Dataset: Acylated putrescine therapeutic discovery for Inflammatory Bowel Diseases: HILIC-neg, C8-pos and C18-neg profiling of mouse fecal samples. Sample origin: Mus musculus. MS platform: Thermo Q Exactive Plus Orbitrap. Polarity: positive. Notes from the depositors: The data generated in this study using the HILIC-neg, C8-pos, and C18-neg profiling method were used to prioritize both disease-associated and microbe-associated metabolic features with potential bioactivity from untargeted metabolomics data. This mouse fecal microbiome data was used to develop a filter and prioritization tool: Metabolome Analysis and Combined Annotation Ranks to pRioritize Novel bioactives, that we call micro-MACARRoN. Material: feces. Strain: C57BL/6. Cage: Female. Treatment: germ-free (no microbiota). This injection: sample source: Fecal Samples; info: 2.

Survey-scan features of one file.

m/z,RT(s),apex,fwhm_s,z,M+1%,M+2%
566.348,309,4.1e6,4,-,-,-
532.337,309,4.0e6,3,1,26,5
379.262,310,2.1e6,4,1,22,-
485.271,310,1.5e6,2,1,26,-
480.344,310,9.1e6,3,1,26,-
480.317,310,2.8e6,2,1,25,5
421.253,310,1.5e6,3,1,22,-
388.322,311,8.6e6,4,-,-,-
709.539,311,1.9e6,3,-,-,-
373.311,312,3.8e6,5,-,-,-
357.280,312,2.4e6,12,-,-,-
362.326,312,1.4e6,4,-,-,-
374.306,312,1.4e7,4,-,-,-
369.239,312,2.5e6,11,-,-,-
415.237,312,1.6e6,11,1,21,-
727.600,312,6.4e6,9,1,45,14
686.573,313,7.8e7,8,1,40,11
438.297,313,7.8e6,4,1,27,-
1029.792,313,6.4e6,2,-,-,-
726.604,313,1.7e6,8,-,-,-
353.243,313,1.5e6,10,-,-,-
685.577,313,1.9e7,8,-,-,-
745.513,313,3.3e6,7,-,-,-
332.307,313,2.6e6,2,-,-,-
272.266,313,2.3e6,5,-,-,-
685.549,313,8.8e6,7,-,-,-
694.538,313,1.4e6,6,-,-,-
691.529,314,7.4e7,6,-,-,-
690.532,314,1.8e7,6,-,-,-
689.583,314,1.7e6,7,-,-,-
331.284,314,2.5e9,5,1,20,2
313.273,314,1.4e9,5,1,20,2
239.237,314,9.6e7,5,1,17,2
271.263,314,1.1e7,4,-,-,-
515.396,314,6.4e6,3,2,65,-
654.332,314,2.4e6,4,-,-,-
348.311,314,6.3e8,5,1,21,2
353.266,314,2.3e8,9,1,21,3
683.543,314,8.9e7,7,1,40,-
257.247,314,3.8e7,5,1,17,2
692.532,314,3.0e7,6,1,27,-
221.226,314,1.3e7,4,1,16,-
680.535,314,3.9e6,3,2,100,-
714.472,314,2.6e6,4,1,49,-
669.547,315,1.5e6,7,-,-,-
707.501,315,1.5e6,6,-,-,-
1030.796,316,2.4e6,6,-,-,-
1028.796,316,2.2e6,2,-,-,-
651.536,317,2.3e6,4,-,-,-
371.295,317,1.5e6,11,-,-,-
746.518,317,1.5e6,4,-,-,-
375.311,317,3.3e6,8,-,-,-
282.279,317,1.4e6,5,-,-,-
526.314,318,2.0e6,5,-,-,-
387.326,318,2.4e6,7,-,-,-
480.316,318,1.9e6,5,-,-,-
389.326,318,1.9e6,12,-,-,-
712.589,319,1.3e7,3,1,41,12
711.593,319,3.1e6,3,-,-,-
717.545,319,6.7e6,4,1,44,11
375.330,319,3.2e6,5,1,15,-
247.242,319,2.0e6,5,-,-,-
716.548,319,1.7e6,4,-,-,-
357.300,320,8.4e7,5,1,24,3
339.289,320,2.9e7,4,1,23,3
265.252,320,1.2e7,5,1,20,2
738.606,320,1.8e6,3,1,40,12
506.360,320,1.4e6,4,1,30,-
374.326,320,1.2e7,8,-,-,-
709.560,320,8.0e6,3,1,49,11
379.282,321,2.9e7,8,1,22,3
414.338,321,1.9e6,4,1,26,-
346.274,321,5.5e6,4,1,23,5
400.322,321,3.1e6,7,1,24,5
464.314,322,3.2e6,4,1,30,-
322.274,322,7.7e6,3,1,22,3
378.266,323,1.5e6,4,-,-,-
379.263,323,5.6e6,4,1,20,3
327.229,323,2.1e6,3,1,26,-
393.278,323,1.6e6,3,1,22,-
405.278,324,2.3e6,4,1,23,5
599.434,324,1.6e6,4,1,44,9
303.229,324,2.8e6,4,1,20,-
298.274,325,5.7e6,4,-,-,-
325.211,325,3.9e6,5,1,20,-
363.253,325,1.2e7,6,1,24,3
524.371,326,6.0e7,4,1,29,5
546.353,326,7.6e6,3,1,29,5
482.324,327,7.8e6,4,1,28,5
408.308,332,1.5e7,5,1,24,3
367.282,333,1.8e7,5,1,22,3
345.300,333,1.2e7,4,1,22,3
327.289,333,4.7e6,4,1,21,2
362.326,333,4.6e6,5,1,21,3
236.071,335,9.0e6,22,1,10,4
739.500,335,2.1e6,5,1,47,14
550.387,336,1.6e6,4,1,33,-
256.263,338,3.2e6,32,-,-,-
242.211,339,5.8e6,5,1,17,-
226.180,340,3.0e6,9,1,15,5
228.196,340,2.2e7,5,1,15,1
244.191,340,6.5e6,5,1,15,1
444.380,340,2.9e6,7,1,25,4
771.645,340,1.5e6,2,1,50,14
408.308,340,1.3e7,5,1,23,4
337.271,340,2.4e6,4,1,25,2
250.178,340,1.6e6,5,1,16,-
306.277,342,9.3e6,6,1,20,2
497.377,342,2.3e6,5,-,-,-
284.295,342,6.8e7,5,1,19,2
384.347,342,3.6e6,5,1,24,4
338.342,342,3.3e6,5,1,23,3
406.329,342,2.7e6,4,1,24,-
567.582,342,2.5e6,3,1,45,8
589.564,342,1.5e6,3,1,43,11
519.359,342,2.0e6,4,1,29,4
594.380,345,2.3e6,3,1,36,7
327.227,347,1.4e6,2,1,21,-
407.293,348,5.2e6,3,1,22,-
406.297,348,1.5e6,2,-,-,-
449.284,348,1.6e6,3,1,29,-
765.602,348,2.2e6,3,1,53,-
508.347,349,1.8e6,5,1,33,-
401.342,349,4.5e6,10,-,-,-
402.338,350,1.8e7,11,1,26,4
466.329,350,5.7e6,4,1,28,-
783.662,350,5.2e6,9,1,47,-
417.357,350,2.1e6,4,1,18,-
310.310,351,3.3e6,6,1,20,-
741.639,351,1.6e7,7,-,-,-
299.294,352,5.0e6,6,-,-,-
736.597,352,3.3e6,3,2,69,-
344.313,352,1.6e6,5,-,-,-
359.315,352,1.5e9,5,1,22,3
376.342,352,7.1e8,5,1,24,3
341.305,352,5.6e8,5,1,22,3
381.297,352,2.0e8,10,1,23,3
739.605,352,8.8e7,6,1,46,10
742.636,352,6.8e7,7,1,47,-
267.268,352,5.5e7,5,1,18,2
557.443,352,2.8e6,3,2,82,-
747.591,352,5.1e7,6,1,47,15
285.279,352,1.7e7,5,1,22,-
746.594,352,1.2e7,6,-,-,-
770.534,352,1.8e6,4,1,60,-
249.257,352,8.8e6,5,-,-,-
397.271,352,2.2e6,11,1,37,-
707.597,353,2.0e6,6,-,-,-
250.261,353,1.8e6,4,-,-,-
744.642,353,8.5e6,7,1,23,-
801.575,354,2.4e6,6,-,-,-
390.357,355,2.0e6,11,-,-,-
385.311,355,1.8e6,11,-,-,-
443.268,355,1.4e6,6,-,-,-
415.357,355,2.6e6,11,-,-,-
460.415,356,3.4e6,4,1,38,9
508.347,356,2.4e6,5,1,37,-
416.354,357,8.9e6,11,-,-,-
765.602,357,2.4e6,4,1,41,-
449.285,357,1.4e6,6,-,-,-
407.293,358,1.9e6,7,-,-,-
594.380,360,2.8e6,6,1,33,6
771.574,362,1.4e6,4,1,51,-
391.284,363,3.3e7,4,1,26,4
413.266,363,8.4e6,4,1,27,4
336.326,364,3.7e6,4,1,25,3
408.308,365,2.5e6,52,-,-,-
371.316,368,3.7e6,4,1,22,3
369.352,373,5.9e6,5,1,30,4
236.072,377,1.0e7,28,1,11,-
353.266,377,3.6e6,30,1,22,-
449.339,379,1.7e6,4,1,31,3
427.357,379,2.9e6,4,1,32,3
365.303,381,2.2e6,4,1,22,-
345.336,381,2.6e6,4,1,23,3
367.318,381,5.7e6,4,1,23,3
312.326,382,3.9e6,4,1,23,2
597.413,387,5.7e6,4,1,39,9
592.457,387,3.0e6,4,1,39,8
395.367,387,1.7e6,5,1,32,5
451.355,388,2.4e6,4,-,-,-
429.373,389,6.4e6,5,1,30,-
551.424,390,3.1e6,5,1,39,-
360.323,390,3.1e7,4,1,25,3
697.658,390,5.1e6,3,1,51,13
321.315,390,1.6e6,5,1,24,-
338.342,390,1.9e8,5,1,24,3
675.676,390,1.5e7,3,1,49,11
701.619,390,1.2e7,4,1,48,13
488.446,390,6.7e6,4,1,38,7
369.384,390,2.4e6,5,1,26,4
746.663,392,3.0e6,3,1,49,13
681.650,392,2.6e6,3,1,46,13
431.388,392,2.0e6,3,1,34,-
622.444,393,6.8e7,4,1,33,8
409.329,393,2.8e7,4,1,25,3
387.347,393,2.1e7,4,1,24,4
404.374,393,1.6e7,4,1,25,4
369.336,393,5.7e6,4,1,27,-
644.426,393,3.3e6,4,1,39,9
795.669,393,1.7e6,3,1,55,-
430.369,393,1.6e6,3,1,28,-
512.504,394,3.0e6,4,1,32,6
580.457,395,6.4e6,5,1,37,8
383.367,395,4.5e6,5,-,-,-
585.412,396,9.6e6,5,1,37,8
592.457,398,2.1e6,4,1,40,-
597.412,398,3.8e6,5,1,42,-
419.316,399,8.8e6,10,1,28,-
441.298,399,3.2e6,9,1,30,-
429.373,401,1.4e6,5,-,-,-
587.428,407,1.6e6,4,1,37,8
599.427,409,2.5e7,6,1,37,8
594.473,409,2.0e7,5,1,38,8
397.383,409,1.5e7,5,1,30,5
568.427,409,4.9e6,5,1,51,15
812.510,409,1.6e6,6,1,52,16
551.425,415,2.1e6,4,-,-,-
397.347,419,1.5e6,4,1,31,-
601.444,421,6.9e6,4,1,38,8
596.489,421,3.1e6,4,1,35,-
383.331,422,1.4e6,4,1,28,-
439.394,422,2.5e6,5,1,33,6
479.386,422,1.7e6,5,1,34,-
395.350,422,3.8e6,4,1,25,2
565.762,422,1.4e6,9,1,21,-
373.368,423,1.5e6,4,-,-,-
340.357,424,8.7e6,4,1,24,3
540.535,424,2.4e6,7,1,40,-
516.478,424,1.9e6,4,1,39,9
362.339,424,1.4e6,4,-,-,-
366.373,430,3.7e6,4,1,27,-
385.346,432,7.8e6,4,1,29,4
585.444,432,1.6e6,10,1,7,-
437.360,433,4.8e6,4,1,27,4
432.405,433,2.4e6,4,1,28,-
415.378,433,2.2e6,4,1,28,-
585.109,433,1.7e6,10,-,-,-
429.373,436,5.4e6,4,1,32,5
469.365,436,2.4e6,4,1,32,5
568.428,437,2.6e6,8,1,45,-
411.362,440,1.2e7,4,1,31,5
433.344,440,2.4e6,4,1,32,5
604.790,441,2.1e6,10,-,-,-
604.456,442,2.0e6,10,-,-,-
668.164,446,1.5e6,9,3,64,-
399.362,447,2.8e7,4,1,30,4
421.344,448,3.4e6,4,1,33,5
653.154,448,1.5e6,9,3,99,-
638.813,449,1.7e6,9,-,-,-
531.408,449,3.7e6,4,1,33,4
638.478,450,1.4e6,9,-,-,-
551.425,451,1.6e6,5,1,48,8
564.430,452,1.6e6,4,1,36,-
568.566,452,5.2e6,5,1,38,8
623.803,452,2.6e6,10,3,97,-
574.483,453,1.8e6,8,-,-,-
411.362,453,2.1e7,4,1,32,4
433.344,453,2.4e6,5,1,32,5
624.472,453,1.5e6,9,1,5,-
409.383,453,1.4e6,3,1,31,15
568.427,454,2.9e6,5,-,-,-
569.433,454,2.3e6,4,1,33,6
599.446,454,2.0e6,4,1,48,12
687.511,454,1.4e6,10,3,66,-
672.836,456,1.7e6,9,-,-,-
672.501,457,1.6e6,9,1,33,-
657.826,459,1.6e6,10,3,111,-
643.150,461,2.6e6,9,-,-,-
643.819,461,1.6e6,10,-,-,-
756.559,462,3.3e6,4,1,51,12
734.577,462,7.1e6,4,1,45,11
643.485,462,2.8e6,10,1,10,-
416.365,463,2.8e6,4,1,43,8
368.389,463,1.5e6,4,1,24,-
415.357,463,1.5e6,5,-,-,-
706.524,464,1.5e6,7,3,113,-
413.378,464,7.3e7,4,1,32,5
435.360,464,8.5e6,5,1,33,5
825.748,464,2.0e6,3,1,63,21
691.848,464,1.5e6,8,-,-,-
692.183,466,1.9e6,9,-,-,-
677.173,466,1.6e6,10,3,118,-
662.498,469,2.5e6,10,-,-,-
663.166,469,1.8e6,10,1,5,-
662.832,470,2.9e6,10,-,-,-
465.391,471,3.6e6,4,1,30,5
460.436,472,2.9e6,5,1,30,6
443.409,472,2.2e6,5,-,-,-
576.499,475,5.4e6,11,1,39,-
696.520,475,1.6e6,8,3,117,-
452.362,476,2.0e6,7,1,47,13
397.383,476,1.7e7,3,1,31,4
430.380,476,1.3e7,4,-,-,-
431.387,476,6.2e6,4,1,25,4
445.367,476,2.4e6,5,1,32,6
580.530,476,2.4e6,4,1,42,-
481.382,476,1.8e6,3,1,29,-
429.373,477,1.3e7,5,-,-,-
716.567,477,4.7e6,3,1,47,-
738.548,477,1.6e6,4,1,46,-
745.553,478,1.4e6,9,-,-,-
681.845,478,2.6e6,9,3,111,-
596.598,479,1.4e7,3,1,39,9
716.523,479,3.8e6,4,1,48,11
730.541,482,2.0e6,6,3,69,-
780.553,482,2.0e6,4,1,50,14
685.624,482,5.0e6,4,1,51,13
668.619,483,1.6e6,4,1,44,13
715.868,483,1.4e6,9,3,107,-
701.192,486,2.1e6,9,3,120,-
556.530,487,1.4e6,6,1,41,8
958.646,488,2.0e6,3,1,54,22
718.582,488,1.9e6,3,1,45,13
415.393,490,1.6e6,4,1,35,6
706.538,493,2.9e6,4,1,42,9
429.373,493,1.7e6,7,-,-,-
756.553,493,2.4e6,6,1,46,13
720.874,493,2.3e6,9,1,15,-
721.208,493,1.5e6,9,-,-,-
550.628,493,1.9e6,4,1,40,9
720.539,494,1.8e6,9,1,41,-
536.165,494,1.5e6,4,1,49,31
703.575,495,9.8e6,4,1,44,11
550.417,500,1.7e6,5,-,-,-
782.569,501,2.8e7,4,1,48,13
804.551,501,2.1e6,4,1,50,-
739.887,501,1.5e6,9,3,121,-
732.554,502,5.0e6,6,1,43,10
560.501,503,4.3e6,4,1,38,5
740.546,504,1.1e7,4,1,50,13
624.629,504,7.6e6,4,1,45,10
538.519,504,4.7e6,4,1,39,8
520.509,504,1.7e6,4,1,38,-
562.520,505,2.1e6,3,1,46,-
705.590,506,2.7e6,4,1,47,13
473.399,507,6.8e7,4,1,35,6
531.452,507,6.7e6,5,1,36,7
490.425,508,2.5e8,4,1,35,6
495.380,508,1.1e7,4,1,35,-
504.440,508,5.0e6,5,1,39,8
962.816,508,4.3e6,3,1,69,26
806.568,509,3.5e6,4,1,51,-
537.394,510,2.0e6,4,1,33,8
532.439,510,3.4e6,4,1,36,5
758.569,511,7.9e7,4,1,48,12
780.550,511,7.6e6,4,-,-,-
781.554,512,3.7e6,3,-,-,-
761.578,512,1.9e6,4,-,-,-
540.535,512,2.1e6,4,1,39,9
804.551,513,2.8e6,3,1,50,-
782.569,513,2.8e7,4,1,48,-
632.525,515,1.5e7,4,1,42,10
637.480,515,1.2e7,4,1,43,10
538.519,515,1.8e6,4,1,35,-
582.509,515,1.8e6,4,1,40,-
587.464,515,1.6e6,4,1,41,8
784.585,520,3.1e7,5,1,49,13
806.567,520,2.8e6,5,1,51,-
734.569,521,1.7e7,4,1,44,11
808.584,521,3.2e6,5,1,53,-
756.551,521,1.5e6,4,1,47,-
383.367,524,1.4e6,6,-,-,-
608.525,525,5.2e6,6,1,43,9
613.480,525,5.1e6,6,1,39,9
772.585,525,1.5e6,4,1,51,15
552.433,526,3.7e6,4,1,48,-
583.451,526,1.9e6,4,1,45,13
782.566,530,4.7e6,4,1,50,-
760.585,530,5.7e7,4,1,46,12
766.574,530,5.7e6,3,1,51,-
742.574,530,2.8e6,4,1,49,-
724.527,531,4.3e6,3,1,47,12
634.541,532,1.2e8,4,1,44,10
639.496,532,4.8e7,5,1,45,10
617.514,532,4.3e6,4,1,43,8
769.580,532,3.6e6,4,1,31,-
810.601,532,2.6e6,6,1,50,-
648.555,532,2.3e6,5,1,48,-
655.469,532,1.9e6,5,-,-,-
599.503,532,1.9e6,5,1,51,13
675.567,532,1.4e6,4,1,54,-
337.273,532,2.5e6,4,-,-,-
768.577,533,7.0e6,4,-,-,-
678.547,533,1.8e6,4,-,-,-
579.441,535,3.1e6,5,1,39,9
584.525,535,2.9e6,3,1,37,7
589.480,535,1.6e6,4,1,42,8
610.184,536,3.1e6,3,1,55,40
397.383,537,2.5e6,5,1,33,-
834.601,537,1.6e6,4,1,54,-
601.423,537,1.5e6,6,1,39,10
750.543,538,1.8e6,4,-,-,-
786.601,539,5.1e7,4,1,49,14
808.582,539,5.7e6,3,1,48,-
744.554,539,2.8e6,4,1,47,13
832.582,540,2.0e6,3,1,50,-
810.600,541,1.8e7,4,1,52,-
768.554,541,3.6e6,4,1,45,12
575.503,542,3.3e6,5,1,42,9
